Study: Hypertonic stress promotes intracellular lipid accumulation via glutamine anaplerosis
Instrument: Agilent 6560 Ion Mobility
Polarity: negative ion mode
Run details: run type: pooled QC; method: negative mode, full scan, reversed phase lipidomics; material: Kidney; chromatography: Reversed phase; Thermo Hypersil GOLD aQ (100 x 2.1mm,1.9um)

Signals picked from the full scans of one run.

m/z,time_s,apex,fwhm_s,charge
578.355,322,5.8e4,10,1
301.218,323,6.3e4,8,1
592.362,327,6.8e4,19,1
417.286,327,3.5e4,10,1
524.336,328,2.2e5,10,1
464.315,328,3.5e4,10,1
526.352,333,2.0e6,10,1
466.330,333,2.4e5,10,1
1007.704,333,5.0e4,8,1
409.273,336,6.0e4,10,1
550.351,338,5.0e4,12,1
443.301,338,4.6e4,12,1
436.284,339,5.6e5,10,1
599.320,340,3.4e5,10,1
438.299,343,5.1e5,10,1
552.368,344,6.7e5,10,1
492.346,344,6.8e4,11,1
504.310,347,9.9e4,23,1
524.300,349,5.9e4,17,1
462.299,350,1.8e5,10,1
489.277,350,1.0e5,10,1
277.217,351,7.0e4,9,1
511.304,351,3.0e4,10,-
464.315,354,3.0e5,11,1
327.233,356,4.6e5,9,1
283.243,356,1.0e5,9,1
568.362,358,1.3e5,9,-
253.217,366,1.1e5,18,1
530.325,367,1.1e5,11,1
523.349,367,4.1e4,9,1
303.233,373,1.1e6,9,1
259.243,373,3.0e4,8,1
826.596,374,4.8e4,7,1
473.283,374,4.0e4,34,1
568.363,375,1.7e6,9,1
508.341,375,1.5e5,9,1
1091.725,375,3.1e4,7,1
329.249,383,2.0e5,8,1
480.311,385,1.8e6,9,1
594.378,385,1.8e5,10,1
961.626,385,4.6e4,7,1
548.297,386,2.6e4,10,1
279.233,390,9.3e4,17,1
506.327,394,1.1e5,31,1
463.289,396,3.6e4,9,1
329.249,407,6.0e4,9,1
552.367,408,3.8e4,10,1
279.233,410,1.4e5,9,1
305.249,415,1.0e5,11,1
494.362,415,4.5e4,10,1
554.383,416,4.4e5,10,1
532.341,417,6.5e4,12,1
464.315,421,1.5e5,10,1
466.330,426,2.5e5,10,1
305.249,433,4.5e5,7,1
639.574,434,4.3e4,8,1
331.264,438,1.1e5,8,1
255.233,440,2.3e5,10,1
281.249,452,8.1e5,9,1
473.282,452,7.5e4,24,1
325.185,452,5.3e4,9,1
311.169,452,5.1e4,8,1
655.422,452,4.4e4,8,1
185.028,452,3.4e4,8,-
113.061,452,3.3e4,31,-
596.394,461,4.1e4,10,1
465.305,463,4.1e5,8,1
307.264,470,1.2e5,9,1
465.431,473,3.4e4,16,1
622.409,474,4.0e4,14,1
269.249,484,2.6e5,9,1
534.357,484,1.2e5,10,1
333.280,500,3.7e4,9,1
492.346,502,4.7e4,10,1
283.265,529,3.6e5,8,1
473.283,530,4.3e4,17,1
309.280,537,1.1e5,9,1
650.440,554,3.3e4,12,1
473.282,573,5.7e4,12,1
165.019,573,3.4e4,8,-
325.185,573,3.3e4,7,-
311.169,573,2.7e4,9,-
297.280,574,6.6e5,9,1
655.422,574,8.1e4,6,1
248.973,576,1.7e5,312,-
836.565,589,3.0e4,9,1
507.478,595,4.2e4,12,1
717.472,609,3.4e4,19,1
337.311,621,3.5e4,11,1
776.499,628,8.7e4,8,1
905.518,628,2.9e4,8,1
855.502,632,3.2e4,21,-
691.455,635,4.4e4,8,1
652.456,636,4.1e4,9,1
717.471,642,3.5e5,8,1
767.486,642,6.0e4,8,1
793.502,642,4.5e4,25,1
819.518,649,2.2e5,14,1
526.448,652,2.1e5,6,1
822.530,652,1.0e5,9,1
480.443,652,3.3e4,6,1
743.488,656,1.8e5,9,1
848.545,668,1.4e5,9,1
537.488,668,5.0e4,12,1
607.563,668,4.0e4,11,-
1238.770,668,3.2e4,7,1
595.528,668,3.2e4,13,1
512.396,668,2.8e4,6,-
1175.776,669,2.0e5,6,1
760.496,669,9.8e4,9,1
635.562,669,6.3e4,10,1
745.503,670,4.1e6,7,1
769.503,670,4.1e5,7,1
821.534,670,3.7e5,8,1
719.487,670,3.3e5,7,1
881.518,670,1.8e5,6,1
845.533,670,1.1e5,9,1
819.517,670,6.1e4,9,1
738.508,670,4.3e4,7,1
311.169,670,4.3e4,11,-
739.464,670,4.3e4,5,1
185.028,670,3.8e4,10,-
757.501,670,2.8e4,11,-
693.598,670,2.7e4,12,-
795.518,671,4.5e5,8,1
722.498,671,2.5e5,8,1
797.532,671,2.3e5,7,-
531.351,671,1.8e5,7,1
113.061,671,6.6e4,10,-
173.045,671,6.0e4,12,-
783.523,671,5.5e4,8,1
710.476,671,5.5e4,7,1
530.353,671,4.7e4,7,-
325.185,671,4.7e4,11,1
782.533,671,4.4e4,7,-
776.544,671,4.4e4,6,1
764.523,671,3.6e4,8,1
718.479,671,3.2e4,7,-
421.189,671,2.7e4,9,-
505.351,672,1.4e5,10,1
473.282,672,7.0e4,16,1
874.561,672,5.0e4,9,1
504.355,672,3.6e4,10,-
771.519,673,9.9e5,7,1
798.531,673,3.1e5,9,1
112.985,673,2.1e5,18,-
831.503,673,1.9e5,7,1
731.487,673,1.0e5,6,1
479.352,673,3.5e4,10,-
765.484,673,3.1e4,4,-
785.537,673,3.0e4,8,1
907.534,674,1.4e5,8,1
551.503,674,4.1e4,12,1
719.533,675,2.0e5,10,1
165.019,676,4.6e4,7,-
1354.784,680,6.4e4,8,1
745.550,681,7.9e5,9,1
736.493,686,1.7e5,9,1
748.514,688,9.6e5,19,1
778.515,688,1.6e5,8,1
857.519,689,5.7e5,8,1
742.547,689,5.0e4,8,1
807.503,690,1.1e5,17,1
824.545,691,2.6e5,22,1
718.482,691,4.8e4,8,-
822.537,691,3.1e4,18,-
774.530,692,1.6e6,20,1
842.519,693,2.8e4,23,-
549.525,694,1.1e5,28,1
883.535,695,1.1e6,10,1
744.497,695,4.0e4,10,-
833.519,696,3.1e5,21,1
808.547,696,3.8e4,9,1
686.477,698,1.5e5,9,1
365.343,698,4.2e4,8,1
797.534,699,1.4e5,22,-
769.503,699,2.8e4,8,-
719.488,700,1.6e5,9,1
760.496,701,1.1e5,8,1
762.511,703,1.0e5,10,1
754.503,703,4.8e4,9,1
795.518,703,3.3e4,11,1
1475.033,703,2.6e4,8,1
745.503,703,2.3e6,9,1
813.490,703,3.5e4,10,1
786.512,704,4.5e4,10,1
847.549,704,2.6e4,18,1
845.519,705,2.7e4,9,1
736.510,706,6.9e4,8,1
812.544,707,3.1e4,10,1
780.519,707,2.9e4,13,1
823.549,710,4.8e4,20,-
871.535,710,4.4e4,14,1
313.078,710,3.4e4,7,-
733.550,711,3.2e5,9,1
165.041,711,2.7e4,8,-
694.482,712,1.3e5,8,1
732.484,712,9.1e4,25,1
771.519,713,9.1e5,9,1
579.536,713,5.4e4,25,1
